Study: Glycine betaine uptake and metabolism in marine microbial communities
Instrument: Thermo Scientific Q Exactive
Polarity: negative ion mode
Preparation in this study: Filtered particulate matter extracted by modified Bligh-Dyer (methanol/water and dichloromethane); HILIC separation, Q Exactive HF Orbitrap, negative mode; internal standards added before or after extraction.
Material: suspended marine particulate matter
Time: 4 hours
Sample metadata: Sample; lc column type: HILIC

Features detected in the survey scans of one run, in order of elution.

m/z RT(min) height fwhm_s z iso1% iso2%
148.051 1.74 3.9e5 6 - - -
123.055 1.74 3.7e5 6 - - -
163.062 1.74 3.6e5 8 - - -
60.957 1.74 3.1e5 73 - - -
159.067 1.74 2.4e5 10 - - -
124.051 1.74 2.1e5 8 - - -
178.902 1.74 1.2e5 28 - - -
146.965 1.75 1.6e5 31 - - -
140.965 1.77 1.1e5 11 - - -
311.169 1.79 1.5e5 44 - - -
129.091 1.79 1.4e5 33 - - -
228.092 1.80 1.8e5 18 - - -
144.964 1.80 1.5e5 8 - - -
168.989 1.82 1.3e5 4 - - -
118.926 1.82 1.3e5 14 - - -
156.942 1.82 9.7e4 7 - - -
246.930 1.83 1.9e5 71 - - -
60.870 1.85 6.4e5 7 - - -
400.868 1.90 1.3e5 10 - - -
241.145 1.90 1.1e5 11 - - -
247.170 1.91 1.7e5 7 - - -
118.992 1.93 2.4e5 5 - - -
228.089 1.93 2.0e5 18 - - -
309.171 1.93 1.2e5 6 - - -
162.982 1.94 5.5e5 7 - - -
138.910 1.96 1.0e5 9 - - -
140.965 1.96 9.7e4 5 - - -
100.039 1.98 1.4e5 34 - - -
92.024 1.99 5.1e5 5 - - -
82.040 1.99 5.0e5 6 - - -
82.029 1.99 3.9e5 5 - - -
201.149 1.99 2.4e5 5 - - -
99.019 1.99 1.9e5 8 - - -
95.024 1.99 1.5e5 12 - - -
96.008 1.99 1.2e5 16 - - -
111.055 2.01 3.3e5 10 - - -
124.051 2.01 2.5e5 8 - - -
177.078 2.01 2.5e5 10 - - -
122.035 2.01 2.3e5 11 - - -
198.078 2.01 2.0e5 12 - - -
